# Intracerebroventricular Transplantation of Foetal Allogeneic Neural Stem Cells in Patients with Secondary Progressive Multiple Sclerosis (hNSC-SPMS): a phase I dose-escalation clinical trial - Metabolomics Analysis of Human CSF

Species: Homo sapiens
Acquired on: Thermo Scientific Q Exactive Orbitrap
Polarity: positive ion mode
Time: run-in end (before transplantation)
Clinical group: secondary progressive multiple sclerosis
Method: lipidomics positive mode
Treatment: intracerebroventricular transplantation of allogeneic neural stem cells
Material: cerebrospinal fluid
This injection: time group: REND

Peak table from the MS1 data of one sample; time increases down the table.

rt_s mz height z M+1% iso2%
243 329.1745 1.2e4 - - -
244 485.2729 2.6e5 - - -
244 312.3261 2.9e4 - - -
244 473.2897 2.5e4 - - -
244 734.3893 2.4e4 - - -
244 433.3314 1.6e4 - - -
244 297.2901 1.5e4 - - -
244 189.0910 1.5e4 - - -
244 171.1379 1.3e4 - - -
246 702.3995 3.5e4 - - -
246 311.3138 2.0e4 - - -
246 721.4135 1.7e4 - - -
246 769.6738 1.6e4 - - -
246 416.0363 1.4e4 - - -
247 462.2936 3.9e4 - - -
247 340.3577 1.8e4 - - -
247 202.0674 1.7e4 - - -
248 401.2321 2.7e4 - - -
248 413.1918 1.6e4 - - -
248 136.0838 1.4e4 - - -
248 299.2581 1.2e4 - - -
249 420.2462 1.0e5 - - -
249 252.1673 4.4e4 - - -
249 528.3229 1.6e4 - - -
249 186.1125 1.2e4 - - -
249 399.1659 1.1e4 - - -
251 764.1779 1.7e4 - - -
251 414.1853 1.7e4 - - -
251 546.4001 1.4e4 - - -
251 523.0961 1.2e4 - - -
252 205.0038 4.3e4 - - -
252 706.2100 1.4e4 - - -
252 286.3016 1.3e4 - - -
253 378.2178 7.1e4 - - -
253 274.2740 6.5e4 - - -
253 574.3164 5.9e4 - - -
253 449.2732 2.9e4 - - -
253 538.3164 2.7e4 - - -
255 418.2224 1.7e5 - - -
255 461.2897 1.2e5 - - -
255 160.0455 3.3e4 - - -
255 413.2322 3.2e4 - - -
255 201.0720 2.3e4 - - -
255 454.2361 1.6e4 - - -
255 367.3765 1.6e4 - - -
255 401.1593 1.4e4 - - -
256 192.1098 6.3e4 - - -
256 478.2807 5.8e4 - - -
256 161.0960 3.2e4 - - -
256 419.1283 1.8e4 - - -
256 279.2318 1.5e4 - - -
256 300.0790 1.4e4 - - -
257 441.1756 3.9e4 - - -
257 417.1319 3.8e4 - - -
259 477.1890 7.8e4 - - -
259 525.1888 4.6e4 1 45 -
259 225.2091 3.6e4 - - -
259 248.0347 2.6e4 - - -
259 240.1025 2.0e4 - - -
259 401.1959 1.7e4 - - -
259 762.4569 1.6e4 - - -
259 519.2356 1.6e4 - - -
259 154.1228 1.6e4 - - -
259 181.1700 1.5e4 - - -
259 372.3191 1.4e4 - - -
260 210.1205 2.1e5 - - -
260 341.1748 7.8e4 - - -
260 470.1347 4.1e4 - - -
260 720.4097 4.0e4 - - -
260 479.1856 3.7e4 - - -
260 502.2355 3.2e4 - - -
260 420.2647 2.7e4 - - -
260 346.1010 2.2e4 - - -
261 526.3165 2.1e5 - - -
261 435.1421 1.8e5 - - -
261 243.1189 4.5e4 - - -
261 480.3228 3.2e4 - - -
261 562.9292 2.8e4 - - -
261 493.1009 1.9e4 - - -
261 219.0740 1.9e4 - - -
261 399.1655 1.8e4 - - -
261 323.0769 1.7e4 - - -
261 176.0150 1.4e4 - - -
262 419.2068 1.9e4 - - -
262 710.9615 1.9e4 - - -
262 241.1732 1.8e4 - - -
262 241.0980 1.5e4 - - -
262 362.1042 1.4e4 - - -
262 264.0900 1.4e4 - - -
264 271.0506 5.4e4 - - -
264 628.9584 2.4e4 - - -
264 457.1992 1.8e4 - - -
265 130.1592 1.4e5 - - -
265 221.1345 1.6e4 - - -
265 202.0675 1.6e4 - - -
265 288.2532 1.6e4 - - -
265 279.1231 1.4e4 - - -
266 263.1520 3.5e4 - - -
268 220.1030 6.2e4 - - -
268 220.1394 2.0e4 - - -
268 424.2174 1.9e4 - - -
268 157.9746 1.6e4 - - -
268 205.1170 1.4e4 - - -
269 226.1802 4.3e4 - - -
269 501.2331 2.9e4 - - -
269 245.1858 1.7e4 - - -
269 184.1333 1.5e4 - - -
270 437.1385 8.2e4 - - -
270 660.3528 6.1e4 - - -
270 264.1475 4.4e4 - - -
270 154.1420 3.8e4 - - -
270 193.0065 3.5e4 - - -
270 526.2820 3.0e4 - - -
270 472.1315 2.8e4 - - -
270 493.1664 2.7e4 - - -
270 244.1908 1.9e4 - - -
270 421.2500 1.7e4 - - -
270 140.9957 1.6e4 - - -
270 523.0956 1.5e4 - - -
270 195.0541 1.5e4 - - -
272 141.1387 1.1e5 - - -
272 266.1195 2.2e4 - - -
272 316.9204 2.2e4 - - -
272 220.1696 2.0e4 - - -
272 794.4463 1.7e4 - - -
273 225.1962 5.5e4 - - -
273 184.1697 3.8e4 - - -
273 212.0373 2.9e4 - - -
273 397.1417 2.7e4 - - -
273 597.0105 2.2e4 - - -
273 436.3418 2.1e4 - - -
273 232.0719 2.0e4 - - -
273 379.1303 1.9e4 - - -
273 382.9496 1.7e4 - - -
273 231.0683 1.7e4 - - -
274 155.1543 3.0e5 1 11 -
274 251.1641 2.7e5 - - -
274 169.1700 2.6e5 1 11 -
274 262.1499 2.2e5 - - -
274 247.0507 2.1e5 - - -
274 462.1609 5.3e4 - - -
274 515.0078 5.0e4 - - -
274 290.2690 4.1e4 - - -
274 478.1918 2.9e4 - - -
274 415.1523 2.6e4 - - -
274 480.9264 2.5e4 - - -
274 468.3897 2.4e4 - - -
274 136.9402 2.2e4 - - -
274 504.2079 2.2e4 - - -
274 394.3463 2.2e4 - - -
274 694.9874 2.2e4 - - -
274 158.1540 2.1e4 - - -
274 220.0700 1.8e4 - - -
274 430.2436 1.8e4 - - -
274 498.2487 1.7e4 - - -
274 372.3191 1.6e4 - - -
275 479.3199 1.7e5 - - -
275 135.0805 1.2e5 - - -
275 290.0816 9.0e4 - - -
275 167.1543 8.0e4 - - -
275 184.1890 7.4e4 - - -
275 299.1642 6.5e4 - - -
275 360.2077 6.1e4 - - -
275 228.0196 4.9e4 - - -
275 173.0962 4.5e4 - - -
275 204.0198 4.1e4 - - -
275 257.1682 2.9e4 - - -
275 643.3461 2.8e4 - - -
275 383.2217 2.6e4 - - -
275 438.1417 2.5e4 - - -
275 527.1857 2.2e4 - - -
275 342.1781 2.1e4 - - -
275 284.1857 1.9e4 - - -
275 424.3634 1.9e4 - - -
275 142.1227 1.8e4 - - -
275 131.1625 1.7e4 - - -
275 540.4471 1.4e4 - - -
277 436.2336 1.5e5 1 24 -
277 198.2046 1.1e5 - - -
277 486.2757 5.0e4 - - -
277 170.1540 4.3e4 - - -
277 238.1054 3.7e4 - - -
277 200.1646 3.1e4 - - -
277 661.3576 2.7e4 - - -
277 239.2249 2.3e4 - - -
277 128.1072 1.5e4 - - -
278 490.3163 3.3e4 - - -
278 575.3198 2.7e4 - - -
278 248.0503 2.1e4 - - -
278 302.3053 2.1e4 - - -
278 452.3946 2.0e4 - - -
278 496.4207 1.8e4 - - -
278 419.2074 1.7e4 - - -
279 527.3199 7.6e4 - - -
279 419.2263 4.5e4 - - -
279 209.2012 4.4e4 - - -
279 450.2488 2.8e4 - - -
279 210.1488 1.5e4 - - -
281 642.3424 7.0e4 - - -
281 570.4577 2.6e4 - - -
281 156.1384 1.8e4 - - -
282 493.2585 2.7e4 - - -
282 211.1935 2.5e4 - - -
282 512.4158 2.1e4 - - -
283 451.1195 7.4e4 - - -
283 678.3635 4.1e4 - - -
283 430.2588 4.0e4 - - -
283 239.1008 3.9e4 - - -
285 236.0725 1.2e5 - - -
285 255.1033 5.5e4 - - -
285 278.1276 4.7e4 - - -
285 256.1842 4.0e4 - - -
285 259.0966 2.8e4 - - -
285 457.1532 2.2e4 - - -
286 177.0436 2.6e5 - - -
286 221.1234 2.3e5 1 10 13
286 218.1066 2.2e5 - - -
286 175.0643 2.0e5 - - -
286 235.1219 1.9e5 - - -
286 241.0860 1.9e5 - - -
286 237.1375 1.8e5 - - -
286 218.0701 1.7e5 - - -
286 159.0328 1.6e5 - - -
286 260.1535 1.6e5 - - -
286 301.0446 1.6e5 - - -
286 342.0714 1.4e5 - - -
286 217.1113 1.3e5 - - -
286 177.0800 1.3e5 - - -
286 326.0937 1.2e5 - - -
286 277.1688 1.2e5 - - -
286 158.0490 1.1e5 - - -
286 279.1844 1.1e5 - - -
286 459.1865 1.1e5 1 35 -
286 319.0554 1.1e5 - - -
286 249.2538 1.1e5 - - -
286 146.1540 1.1e5 - - -
286 216.0910 1.0e5 - - -
286 279.1118 9.4e4 - - -
286 303.0777 9.2e4 - - -
286 337.0575 8.6e4 - - -
286 260.0808 8.4e4 - - -
286 237.1011 7.7e4 - - -
286 241.1228 7.4e4 - - -
286 239.1259 7.0e4 - - -
286 321.0801 6.9e4 - - -
286 258.1380 6.7e4 - - -
286 199.0756 6.6e4 - - -
286 345.0994 6.6e4 - - -
286 235.2381 6.4e4 - - -
286 198.0802 6.0e4 - - -
286 247.1140 5.9e4 - - -
286 475.1643 5.8e4 - - -
286 199.0390 5.3e4 - - -
286 323.0772 4.9e4 - - -
286 217.0750 4.6e4 - - -
286 496.3400 4.4e4 - - -
286 201.1085 4.3e4 - - -
286 230.2479 4.2e4 - - -
286 266.1449 4.2e4 - - -
286 222.0923 4.0e4 - - -
286 217.0417 3.9e4 - - -
286 156.0333 3.9e4 - - -
286 195.0541 3.1e4 - - -
286 216.9814 2.7e4 - - -
286 282.1225 2.4e4 - - -
286 368.4251 2.3e4 - - -
287 181.0285 2.6e5 - - -
287 141.9835 2.5e5 - - -
287 178.0501 2.1e5 - - -
287 220.0279 1.8e5 - - -
287 165.0511 1.8e5 - - -
287 225.1085 1.7e5 - - -
287 140.0019 1.6e5 - - -
287 185.0827 1.6e5 - - -
287 158.0116 1.6e5 - - -
287 161.0144 1.6e5 - - -
287 241.0361 1.5e5 - - -
287 140.9858 1.5e5 - - -
287 161.0660 1.5e5 - - -
287 155.9955 1.1e5 - - -
287 140.9958 1.1e5 - - -
287 157.9747 9.6e4 - - -
287 180.0454 9.3e4 - - -
287 143.0551 9.1e4 - - -
287 261.1551 8.6e4 - - -
287 201.0973 8.4e4 - - -
287 160.0168 8.0e4 - - -
287 379.0749 7.7e4 - - -
287 360.0439 6.8e4 - - -
287 216.0531 6.6e4 - - -
287 158.9725 6.4e4 - - -
287 176.9832 6.2e4 - - -
287 237.0638 5.9e4 - - -
287 238.0612 5.8e4 - - -
287 221.1599 5.7e4 - - -
287 179.0478 5.7e4 - - -
287 222.0051 4.8e4 - - -
287 261.1810 4.6e4 - - -
287 216.0279 4.5e4 - - -
287 142.0350 4.3e4 - - -
287 217.0119 3.9e4 - - -
287 177.9808 3.7e4 - - -
287 179.0766 3.3e4 - - -
287 284.3312 2.9e4 - - -
287 370.2466 2.2e4 - - -
289 181.0146 3.1e5 - - -
289 197.0221 1.6e5 - - -
289 183.0101 1.5e5 - - -
289 247.1667 1.2e5 - - -
289 182.0222 1.0e5 - - -
289 175.9854 9.0e4 - - -
289 175.0013 7.7e4 - - -
289 204.9938 7.2e4 - - -
289 160.0066 6.4e4 - - -
289 142.9913 4.9e4 - - -
289 281.9520 4.7e4 - - -
289 257.9329 4.5e4 - - -
289 239.9778 4.3e4 - - -
289 240.0279 4.1e4 - - -
289 262.8883 3.4e4 - - -
289 220.9711 2.6e4 - - -
290 280.9543 7.5e4 - - -
290 146.1652 6.2e4 - - -
290 154.1203 5.5e4 - - -
290 282.9496 3.4e4 - - -
291 362.9573 5.5e4 - - -
291 140.1046 4.6e4 - - -
291 363.9549 2.4e4 - - -
